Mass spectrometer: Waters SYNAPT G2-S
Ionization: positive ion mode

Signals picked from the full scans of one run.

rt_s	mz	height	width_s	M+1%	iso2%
129	309.131	1.7e3	14	-	-
129	311.146	1.4e3	38	-	-
129	191.143	1.3e3	10	-	-
129	158.003	7.6e2	11	-	-
129	267.158	7.6e2	9	-	-
129	424.164	6.7e2	10	-	-
129	143.086	5.2e2	10	-	-
131	170.097	8.8e3	6	16	-
131	147.044	7.4e3	5	-	-
131	458.176	4.2e3	6	-	-
131	287.092	2.6e3	6	-	-
131	147.081	2.1e3	8	-	-
131	144.082	2.0e3	6	-	-
131	139.076	1.2e3	16	-	-
131	155.071	9.5e2	6	-	-
131	159.117	9.3e2	12	-	-
131	283.167	7.5e2	12	-	-
131	1082.843	6.5e2	8	-	-
132	245.095	2.9e3	6	-	-
132	291.101	2.5e3	6	-	-
132	171.117	7.1e2	13	-	-
132	225.148	6.8e2	19	-	-
132	275.139	6.0e2	8	-	-
132	224.092	4.6e2	12	-	-
133	239.140	9.3e3	5	-	-
133	192.102	8.4e3	6	-	-
133	198.113	6.1e3	5	-	-
133	252.121	6.0e3	4	-	-
133	279.134	6.0e3	6	-	-
133	222.131	4.8e3	4	-	-
133	251.139	4.1e3	4	-	-
133	134.097	4.0e3	4	-	-
133	355.173	4.0e3	4	-	-
133	238.144	2.9e3	9	-	-
133	123.081	1.9e3	5	-	-
133	152.107	1.8e3	6	-	-
133	209.129	1.6e3	5	-	-
133	170.118	1.6e3	6	-	-
133	387.126	1.6e3	3	-	-
133	223.133	1.3e3	7	-	-
133	197.130	1.3e3	3	-	-
133	253.144	8.7e2	10	-	-
133	401.180	8.7e2	25	-	-
133	273.076	7.0e2	7	-	-
133	231.102	6.3e2	8	-	-
133	233.154	4.3e2	9	-	-
134	592.297	9.3e3	18	32	-
134	438.239	7.5e3	4	-	-
134	684.213	3.9e3	4	-	-
134	165.091	2.8e3	7	-	-
134	193.122	2.7e3	5	-	-
134	251.125	2.5e3	8	-	-
134	193.086	2.1e3	7	-	-
134	207.101	2.0e3	9	-	-
134	371.132	1.8e3	6	-	-
134	102.013	1.8e3	14	-	-
134	265.105	1.6e3	5	-	-
134	175.112	1.6e3	5	-	-
134	344.153	1.5e3	8	-	-
134	1083.244	1.2e3	7	-	-
134	328.211	1.0e3	4	-	-
134	181.049	9.2e2	7	-	-
134	315.123	9.0e2	9	-	-
134	327.147	8.6e2	4	-	-
134	201.126	8.2e2	37	-	-
134	133.065	6.5e2	14	-	-
134	399.164	6.3e2	9	-	-
134	194.117	4.9e2	8	-	-
135	223.095	4.3e3	4	-	-
135	176.107	4.2e3	4	-	-
135	307.115	3.5e3	4	-	-
135	160.076	3.1e3	6	-	-
135	133.102	2.9e3	11	-	-
135	365.118	1.7e3	6	-	-
135	297.169	1.7e3	9	-	-
135	301.120	1.6e3	6	-	-
135	204.103	1.6e3	5	-	-
135	329.172	1.4e3	5	-	-
135	211.096	9.6e2	15	-	-
135	309.166	6.0e2	21	-	-
136	373.147	4.3e3	4	-	-
136	197.117	3.3e3	4	-	-
136	423.164	3.0e3	9	-	-
136	325.120	2.4e3	3	-	-
136	463.255	2.2e3	18	37	-
136	164.071	1.6e3	7	-	-
136	189.112	1.4e3	10	-	-
136	417.154	6.7e2	12	-	-
137	351.137	7.3e3	3	23	-
137	224.037	3.8e3	3	-	-
137	153.090	2.9e3	5	-	-
137	118.065	2.7e3	5	-	-
137	414.248	2.1e3	3	-	-
137	306.132	2.1e3	4	-	-
137	263.088	1.6e3	5	-	-
137	383.132	8.1e2	4	-	-
137	594.302	7.7e2	18	-	-
137	617.233	5.8e2	22	-	-
137	328.120	5.3e2	8	-	-
137	338.088	5.1e2	6	-	-
138	357.151	6.8e3	4	21	-
138	344.207	2.3e3	9	-	-
138	274.108	1.4e3	6	-	-
138	280.116	1.4e3	5	-	-
138	331.134	1.2e3	8	-	-
138	259.108	1.2e3	8	-	-
138	285.076	7.2e2	8	-	-
139	503.122	5.2e3	6	-	-
139	239.126	4.4e3	3	-	-
139	249.110	2.8e3	4	-	-
139	269.172	1.8e3	4	-	-
139	282.132	1.8e3	7	-	-
139	181.122	1.2e3	6	-	-
139	176.071	1.1e3	8	-	-
139	293.135	9.4e2	19	-	-
140	371.131	1.4e3	3	-	-
141	174.091	8.3e3	4	-	-
141	471.067	7.7e3	4	-	-
141	139.074	5.1e3	3	-	-
141	490.170	5.1e3	3	-	-
141	126.067	3.3e3	4	-	-
141	135.045	2.2e3	8	-	-
141	188.107	2.1e3	4	-	-
141	229.086	2.1e3	4	-	-
141	121.065	2.0e3	3	-	-
141	162.092	1.9e3	3	-	-
141	148.076	1.9e3	6	-	-
141	554.223	1.8e3	4	-	-
141	412.142	1.7e3	4	-	-
141	107.050	1.7e3	3	-	-
141	349.122	1.4e3	7	-	-
141	333.125	8.1e2	6	-	-
141	350.124	6.7e2	4	-	-
141	206.045	5.4e2	14	-	-
142	326.197	4.9e3	7	-	-
142	399.163	2.7e3	4	-	-
142	293.149	2.3e3	8	-	-
142	299.127	2.1e3	4	-	-
142	146.060	2.1e3	8	-	-
142	369.152	2.0e3	6	-	-
142	211.131	1.2e3	5	-	-
142	211.170	1.0e3	10	-	-
142	226.108	6.5e2	17	-	-
142	237.111	6.3e2	10	-	-
142	283.152	5.1e2	12	-	-
142	117.070	4.0e2	11	-	-
144	275.101	2.7e3	4	-	-
144	177.091	1.1e3	7	-	-
144	136.076	1.1e3	9	-	-
144	325.161	9.9e2	7	-	-
144	205.086	7.0e2	9	-	-
144	292.117	5.2e2	9	-	-
145	180.138	6.9e3	5	-	-
145	109.101	5.3e3	9	-	-
145	151.112	4.0e3	5	-	-
145	425.177	3.3e3	6	-	-
145	170.081	3.0e3	5	-	-
145	123.117	3.0e3	5	-	-
145	193.124	2.2e3	5	-	-
145	397.183	2.2e3	6	-	-
145	225.123	1.6e3	3	-	-
145	337.159	1.4e3	7	-	-
145	424.161	1.2e3	7	-	-
145	288.088	1.1e3	4	-	-
145	168.102	1.1e3	6	-	-
145	343.137	1.0e3	11	-	-
145	242.175	9.7e2	4	-	-
145	246.111	9.0e2	6	-	-
146	175.148	5.8e3	4	-	-
146	427.193	4.5e3	5	-	-
146	133.102	3.0e3	6	-	-
146	207.065	2.4e3	7	-	-
146	193.158	1.4e3	7	-	-
146	442.172	1.3e3	6	-	-
146	135.117	1.1e3	7	-	-
146	249.148	6.6e2	14	-	-
147	177.128	1.5e3	6	-	-
147	239.089	1.4e3	7	-	-
147	281.136	7.6e2	10	-	-
147	291.121	4.2e2	9	-	-
148	224.128	5.4e3	5	-	-
148	242.139	4.2e3	7	-	-
148	149.096	4.1e3	7	-	-
148	322.132	1.5e3	6	-	-
148	280.095	1.0e3	11	-	-
148	265.143	7.6e2	17	-	-
148	282.180	4.7e2	6	-	-
148	351.017	4.2e2	7	-	-
149	426.176	4.7e3	6	-	-
149	127.112	3.3e3	4	-	-
149	440.189	1.4e3	7	-	-
149	408.163	1.2e3	4	-	-
149	311.183	1.1e3	6	-	-
149	215.086	1.1e3	5	-	-
149	231.138	4.5e2	14	-	-
150	178.086	5.4e3	8	15	-
150	369.152	4.4e3	4	22	-
150	132.081	2.4e3	9	-	-
150	241.105	2.4e3	8	-	-
150	355.172	1.7e3	4	-	-
